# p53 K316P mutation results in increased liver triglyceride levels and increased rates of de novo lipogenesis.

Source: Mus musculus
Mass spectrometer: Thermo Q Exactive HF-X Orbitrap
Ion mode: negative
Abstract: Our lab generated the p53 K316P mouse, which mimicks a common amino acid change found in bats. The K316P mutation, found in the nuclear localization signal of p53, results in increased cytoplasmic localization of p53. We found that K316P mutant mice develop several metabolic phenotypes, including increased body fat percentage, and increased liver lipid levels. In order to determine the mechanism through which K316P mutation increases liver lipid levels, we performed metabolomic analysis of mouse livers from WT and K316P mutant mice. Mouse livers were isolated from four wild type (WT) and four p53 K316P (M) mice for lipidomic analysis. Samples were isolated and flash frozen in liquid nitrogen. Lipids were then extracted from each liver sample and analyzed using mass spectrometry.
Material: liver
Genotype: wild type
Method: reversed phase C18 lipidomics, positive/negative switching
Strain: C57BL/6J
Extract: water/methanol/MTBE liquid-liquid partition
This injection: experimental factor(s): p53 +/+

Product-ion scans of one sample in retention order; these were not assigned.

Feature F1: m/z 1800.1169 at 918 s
140.760  45; 149.330  41; 160.724  41; 165.599  50; 270.213  49;
302.236  82; 310.671  42; 354.078  41; 1482.113  54; 1800.105  100

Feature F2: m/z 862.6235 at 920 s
144.121  27; 153.087  27; 213.015  61; 216.181  100; 216.267  23;
323.009  29; 498.734  28; 738.082  27; 757.267  28

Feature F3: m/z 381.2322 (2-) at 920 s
59.776  13; 96.959  41; 216.162  20; 216.188  52; 265.274  12;
271.267  12; 300.994  15; 340.985  32; 360.989  22; 381.231  100

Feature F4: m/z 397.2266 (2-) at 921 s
60.885  14; 67.971  7; 75.504  7; 96.959  37; 132.762  7;
197.579  7; 215.275  36; 215.300  16; 290.984  8; 397.226  100

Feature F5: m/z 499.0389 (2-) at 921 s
60.881  20; 60.885  26; 66.602  18; 103.949  13; 111.623  12;
213.014  20; 215.271  100; 298.274  15; 453.033  72; 458.996  16

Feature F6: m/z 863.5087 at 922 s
61.011  53; 61.014  100; 79.945  46; 213.014  99; 367.023  59;
382.129  50; 711.516  70

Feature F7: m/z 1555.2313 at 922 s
183.745  37; 197.536  38; 302.160  38; 302.180  53; 669.190  43;
684.538  37; 749.346  39; 855.783  49; 1555.228  100

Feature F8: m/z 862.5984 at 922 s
61.006  95; 61.009  51; 104.112  50; 144.048  48; 213.014  100;
244.172  45; 315.658  51; 519.432  54; 531.440  51; 563.299  53

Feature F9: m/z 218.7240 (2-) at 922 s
60.656  25; 69.687  18; 123.103  21; 132.990  40; 144.579  22;
168.687  18; 170.987  51; 178.992  77; 198.980  100; 198.998  74

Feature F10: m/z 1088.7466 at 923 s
125.032  32; 125.859  33; 143.118  59; 155.082  68; 186.124  37;
197.130  100; 217.014  67; 217.038  57; 666.501  42; 1088.745  56

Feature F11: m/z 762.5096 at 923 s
60.077  43; 61.007  100; 155.190  43; 164.920  44; 376.011  43;
702.978  42

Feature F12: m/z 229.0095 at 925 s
229.009  100

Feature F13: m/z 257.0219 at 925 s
61.008  19; 126.168  9; 140.996  10; 213.014  100; 216.989  38;
228.989  12; 234.158  9; 236.997  16; 257.025  66

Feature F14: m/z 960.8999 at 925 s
69.430  80; 159.929  94; 589.906  78; 747.954  100

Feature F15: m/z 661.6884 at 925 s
50.972  40; 61.003  84; 204.085  47; 486.352  45; 661.682  100

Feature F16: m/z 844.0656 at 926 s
61.015  67; 206.920  50; 302.189  100; 494.571  52; 508.540  46;
629.399  52

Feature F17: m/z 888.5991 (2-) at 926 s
160.262  25; 227.203  100; 275.397  23; 302.240  66; 774.490  29;
825.391  24; 888.601  36

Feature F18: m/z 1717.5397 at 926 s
166.071  29; 187.840  28; 234.037  30; 302.238  100; 539.450  41;
661.520  32; 670.485  27; 713.226  44; 943.482  39

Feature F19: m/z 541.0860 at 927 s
170.807  3; 195.023  10; 213.014  87; 257.004  8; 497.095  100

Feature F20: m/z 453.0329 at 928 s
112.985  13; 143.010  23; 151.983  8; 212.026  10; 212.914  9;
213.014  57; 218.935  19; 291.111  11; 308.792  9; 453.034  100

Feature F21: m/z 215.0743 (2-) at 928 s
60.654  14; 89.117  16; 116.995  22; 125.872  21; 128.995  19;
166.992  53; 182.858  20; 194.987  100; 195.005  20; 218.912  25

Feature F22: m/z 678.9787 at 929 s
61.008  7; 83.982  4; 166.992  100; 192.971  4; 281.755  4;
314.987  18; 678.982  16

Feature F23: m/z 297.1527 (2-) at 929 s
61.006  4; 183.012  9; 183.138  3; 184.020  3; 190.992  3;
228.988  4; 248.994  3; 256.984  6; 276.991  7; 297.153  100

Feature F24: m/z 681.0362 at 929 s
61.006  100; 120.954  42; 166.992  51; 392.048  48; 489.335  43;
527.313  50; 613.690  48; 681.036  95

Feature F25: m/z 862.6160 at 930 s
61.007  100; 85.911  40; 199.884  43; 213.014  76; 302.192  78

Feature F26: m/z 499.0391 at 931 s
169.835  17; 214.928  17; 216.029  80; 352.297  18; 453.035  100

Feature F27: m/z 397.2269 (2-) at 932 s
60.655  11; 82.125  8; 96.959  49; 104.275  10; 121.225  9;
218.927  18; 294.770  8; 335.629  8; 339.201  12; 397.227  100

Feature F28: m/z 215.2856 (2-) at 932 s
61.007  21; 116.995  26; 125.872  39; 128.995  29; 146.645  20;
166.992  77; 167.008  21; 182.859  41; 194.987  100; 195.005  29

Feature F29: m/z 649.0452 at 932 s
235.811  12; 383.317  13; 603.805  18; 649.048  100

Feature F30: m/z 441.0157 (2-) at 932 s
50.719  6; 60.834  10; 96.959  21; 116.083  8; 194.409  7;
215.667  26; 275.076  8; 380.980  7; 382.260  6; 441.016  100

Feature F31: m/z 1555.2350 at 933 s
241.012  100; 246.578  55; 265.598  58; 302.243  83; 307.995  47;
968.154  60; 1234.912  72; 1266.497  74

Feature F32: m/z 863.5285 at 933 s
207.182  34; 213.013  100; 216.876  84; 216.900  63; 245.036  35;
530.607  34

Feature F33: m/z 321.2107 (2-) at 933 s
61.007  6; 96.959  41; 145.368  3; 241.080  3; 252.989  3;
254.986  7; 280.982  3; 300.991  10; 302.236  5; 321.210  100

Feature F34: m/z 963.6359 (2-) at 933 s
185.825  24; 210.017  100; 227.201  87; 282.563  23; 300.355  24;
404.113  27; 727.416  33; 758.211  23; 762.609  26; 963.627  25

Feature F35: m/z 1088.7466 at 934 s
101.070  28; 143.118  56; 152.961  36; 155.082  47; 197.129  100;
217.019  78; 217.042  47; 225.159  33; 893.618  41; 1088.737  45

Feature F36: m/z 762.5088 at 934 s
60.721  44; 63.670  31; 65.823  29; 110.421  25; 150.421  27;
167.277  32; 217.211  100; 298.155  30

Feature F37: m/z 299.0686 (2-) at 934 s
61.007  11; 64.949  6; 74.422  6; 177.460  6; 213.013  8;
232.982  7; 253.254  9; 257.022  100; 278.985  57; 299.069  47

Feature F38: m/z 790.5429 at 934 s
61.003  100; 139.937  55; 351.946  65; 465.854  58; 566.903  60

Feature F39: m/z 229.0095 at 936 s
229.009  100

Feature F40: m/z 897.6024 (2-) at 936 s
131.826  29; 227.201  100; 234.090  31; 425.882  32; 492.022  33;
569.949  34; 679.405  59; 1546.305  35

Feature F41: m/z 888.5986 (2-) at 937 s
143.421  19; 216.680  84; 227.201  100; 271.813  18; 284.225  19;
652.385  23; 1270.490  25

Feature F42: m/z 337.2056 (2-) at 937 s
55.665  4; 61.009  8; 96.959  38; 164.765  4; 173.055  4;
266.987  5; 292.667  4; 296.994  6; 316.978  19; 337.206  100

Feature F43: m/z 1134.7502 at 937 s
157.896  38; 302.238  100; 374.013  52; 466.732  48; 592.507  45;
1084.667  46

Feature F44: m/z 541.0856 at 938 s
195.023  11; 212.992  6; 213.014  75; 231.025  4; 257.006  5;
497.096  100

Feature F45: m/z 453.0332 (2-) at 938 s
60.687  12; 60.690  8; 112.984  9; 143.011  21; 150.764  8;
213.013  46; 217.935  16; 218.189  8; 239.011  8; 453.033  100

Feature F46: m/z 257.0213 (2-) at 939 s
55.084  10; 61.015  23; 65.316  11; 92.994  10; 110.335  11;
213.014  100; 216.990  28; 228.989  26; 236.995  15; 257.021  50

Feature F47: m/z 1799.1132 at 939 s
150.514  32; 158.924  51; 262.681  33; 302.186  100; 483.117  51;
535.673  34; 713.177  56; 1383.216  42; 1799.108  47

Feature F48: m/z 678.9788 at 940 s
61.008  7; 166.992  100; 183.173  4; 276.705  4; 314.986  15;
678.982  13

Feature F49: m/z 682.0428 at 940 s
213.014  50; 252.099  48; 386.730  50; 453.031  100; 488.221  40;
682.041  55

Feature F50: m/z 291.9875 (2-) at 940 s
54.853  3; 55.297  4; 60.714  5; 68.320  3; 217.306  14;
228.025  94; 236.625  3; 255.741  4; 260.804  3; 291.987  100

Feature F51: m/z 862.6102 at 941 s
61.007  100; 86.123  40; 213.014  75; 344.419  46; 668.659  46;
703.208  52

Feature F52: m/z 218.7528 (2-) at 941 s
60.315  21; 61.006  41; 111.703  22; 122.080  19; 132.990  26;
170.987  44; 178.992  27; 190.991  20; 198.981  100; 198.999  53

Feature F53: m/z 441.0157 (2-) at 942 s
60.798  9; 96.959  26; 144.963  8; 188.335  6; 207.332  6;
216.045  29; 277.236  7; 323.041  6; 420.997  7; 441.017  100

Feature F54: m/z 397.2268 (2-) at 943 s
59.069  8; 61.013  17; 63.733  7; 96.959  40; 133.938  8;
143.720  10; 166.252  8; 339.203  7; 376.989  8; 397.226  100

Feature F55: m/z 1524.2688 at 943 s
117.547  45; 135.909  42; 165.488  45; 194.058  50; 218.907  98;
218.929  100; 366.901  50; 511.158  52; 707.744  50

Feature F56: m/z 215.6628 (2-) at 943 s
59.152  36; 60.962  78; 74.097  38; 116.994  37; 125.872  81;
125.935  38; 128.995  43; 166.992  66; 194.986  100; 195.005  48

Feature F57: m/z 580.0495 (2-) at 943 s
60.961  12; 214.902  25; 214.928  29; 231.043  6; 309.890  6;
367.035  9; 380.489  6; 395.505  6; 541.009  7; 580.048  100

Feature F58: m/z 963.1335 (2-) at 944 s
161.630  26; 183.296  22; 210.017  81; 227.201  100; 302.237  50;
546.056  25; 841.032  28; 849.017  35; 993.030  28

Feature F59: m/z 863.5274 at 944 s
61.015  84; 105.038  40; 115.840  32; 213.013  100; 240.935  34;
302.182  58; 382.410  38; 712.031  68

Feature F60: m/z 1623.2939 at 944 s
130.402  71; 163.768  83; 191.454  77; 248.638  78; 326.624  77;
507.616  77; 576.739  80; 587.369  92; 643.353  83; 716.423  100

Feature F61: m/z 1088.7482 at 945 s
143.118  43; 144.103  30; 155.082  63; 186.125  42; 197.129  83;
217.023  100; 256.204  37; 728.751  33; 898.224  31; 1088.744  50

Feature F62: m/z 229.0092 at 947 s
229.009  100

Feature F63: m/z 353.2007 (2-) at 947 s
51.174  3; 96.959  39; 130.828  3; 135.520  3; 216.471  5;
264.989  3; 300.347  3; 302.182  4; 332.995  4; 353.201  100

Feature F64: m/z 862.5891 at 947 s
61.006  49; 61.009  86; 213.015  100; 271.959  52; 302.191  73;
358.885  46; 435.017  54; 479.006  45

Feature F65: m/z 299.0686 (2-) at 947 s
116.994  7; 213.015  10; 217.180  6; 217.201  15; 238.993  8;
253.254  9; 257.021  100; 259.000  9; 278.984  43; 299.068  50

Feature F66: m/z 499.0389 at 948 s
58.889  13; 160.170  13; 170.044  16; 175.833  16; 217.235  55;
327.292  15; 453.033  100

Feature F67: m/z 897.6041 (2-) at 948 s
225.994  30; 227.201  100; 341.882  30; 981.304  35; 1011.903  32;
1135.195  32

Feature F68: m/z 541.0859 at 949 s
195.022  8; 212.992  4; 213.014  53; 257.002  4; 324.354  2;
353.406  2; 454.909  2; 497.096  100

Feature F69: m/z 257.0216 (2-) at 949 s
59.013  9; 92.994  10; 137.750  8; 190.992  9; 213.014  100;
216.989  30; 218.922  10; 218.943  14; 228.990  9; 236.996  15

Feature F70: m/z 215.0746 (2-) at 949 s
51.115  19; 60.845  33; 66.361  17; 116.994  20; 125.872  36;
128.995  24; 154.945  17; 166.992  61; 182.857  16; 194.988  100

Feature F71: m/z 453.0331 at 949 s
143.011  38; 213.015  58; 387.683  9; 453.035  100

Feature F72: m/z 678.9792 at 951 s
61.006  5; 61.009  4; 160.816  4; 166.992  100; 171.881  4;
314.988  18; 678.974  10

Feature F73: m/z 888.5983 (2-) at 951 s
124.874  22; 144.988  21; 159.514  21; 206.896  23; 227.201  100;
260.406  21; 703.382  30; 774.474  21; 837.958  28; 956.908  22

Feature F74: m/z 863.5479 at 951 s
61.003  100; 61.951  72; 327.748  88; 380.086  86; 521.155  82

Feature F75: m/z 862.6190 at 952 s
61.009  100; 114.948  50; 213.014  76; 411.918  49; 449.541  60;
675.701  50

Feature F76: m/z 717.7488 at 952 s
61.003  100; 61.006  59; 81.933  52; 702.872  72

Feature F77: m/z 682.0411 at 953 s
61.007  89; 66.913  46; 69.937  40; 88.962  40; 173.214  42;
213.014  55; 453.035  88; 596.521  51; 682.042  100

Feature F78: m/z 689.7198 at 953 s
56.979  38; 61.006  88; 61.009  50; 248.754  46; 302.193  100;
306.176  49

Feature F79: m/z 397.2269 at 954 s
69.941  6; 96.959  36; 216.022  38; 302.234  7; 356.996  8;
359.905  7; 376.984  10; 397.227  100

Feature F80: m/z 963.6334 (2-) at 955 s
176.332  26; 210.017  88; 225.185  30; 227.201  100; 1068.931  26;
1091.450  28

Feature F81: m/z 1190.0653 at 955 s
136.108  72; 684.897  84; 702.811  100; 1069.300  82

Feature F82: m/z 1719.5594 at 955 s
119.500  63; 215.514  61; 237.633  65; 343.943  62; 376.419  74;
541.456  80; 712.805  100; 1051.318  65

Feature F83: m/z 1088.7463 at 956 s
143.119  33; 155.082  59; 157.132  31; 186.124  50; 197.129  68;
217.034  100; 256.204  53; 370.800  32; 418.309  31; 1088.754  31

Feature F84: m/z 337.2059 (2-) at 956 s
60.750  4; 64.644  4; 96.959  32; 99.951  4; 216.668  18;
266.985  8; 268.986  5; 296.995  5; 316.979  15; 337.206  100

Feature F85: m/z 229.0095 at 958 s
229.009  100

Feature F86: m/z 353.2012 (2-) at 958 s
58.449  3; 60.760  3; 61.012  4; 96.959  41; 122.975  4;
216.482  5; 266.986  6; 293.295  3; 302.194  5; 353.201  100

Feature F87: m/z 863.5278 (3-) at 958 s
435.023  100

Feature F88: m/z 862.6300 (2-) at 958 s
213.013  57; 216.873  100; 216.897  74; 367.024  56; 376.890  51;
434.028  80; 435.024  92; 1388.514  62

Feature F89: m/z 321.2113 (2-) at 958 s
60.735  4; 96.959  46; 216.866  9; 240.990  4; 254.987  9;
272.995  3; 280.984  4; 300.992  10; 302.075  2; 321.211  100

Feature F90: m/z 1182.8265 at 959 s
145.457  14; 206.719  18; 215.663  100; 358.440  18; 666.384  18;
829.989  16

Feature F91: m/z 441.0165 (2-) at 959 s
55.545  6; 61.014  13; 66.517  6; 88.469  5; 96.959  15;
144.964  8; 420.996  6; 441.017  100

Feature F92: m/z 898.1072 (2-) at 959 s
171.303  23; 227.202  100; 302.238  52; 376.824  22; 416.861  23;
679.416  31; 679.905  31; 690.398  22; 784.000  28; 911.054  25

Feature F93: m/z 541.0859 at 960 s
96.056  3; 98.134  3; 144.964  4; 195.023  9; 213.014  78;
257.005  5; 306.862  3; 355.900  4; 497.096  100

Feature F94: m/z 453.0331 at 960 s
56.920  6; 112.985  11; 143.011  23; 213.014  56; 218.924  9;
218.944  13; 453.035  100

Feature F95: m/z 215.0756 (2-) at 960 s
59.932  17; 116.995  29; 125.872  28; 128.995  22; 166.992  66;
182.860  30; 194.987  100; 195.005  36; 197.119  17; 218.944  22

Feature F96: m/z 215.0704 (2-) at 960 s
60.653  20; 107.558  17; 116.995  24; 125.873  23; 128.995  35;
166.992  52; 182.859  31; 194.987  100; 195.006  23; 218.925  28

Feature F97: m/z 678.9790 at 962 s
58.922  3; 61.007  6; 105.968  3; 166.992  100; 190.910  3;
314.986  12; 432.894  4; 496.055  3; 678.979  12

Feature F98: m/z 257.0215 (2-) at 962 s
61.014  21; 61.017  13; 98.732  12; 118.257  12; 213.014  100;
216.990  35; 221.840  13; 228.988  13; 236.997  20; 257.026  84

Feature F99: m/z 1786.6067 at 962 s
157.579  68; 162.814  65; 467.653  78; 706.715  65; 713.231  100

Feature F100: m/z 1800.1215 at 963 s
158.924  51; 160.932  45; 161.705  46; 162.563  47; 168.407  47;
550.468  59; 703.400  58; 1800.131  100
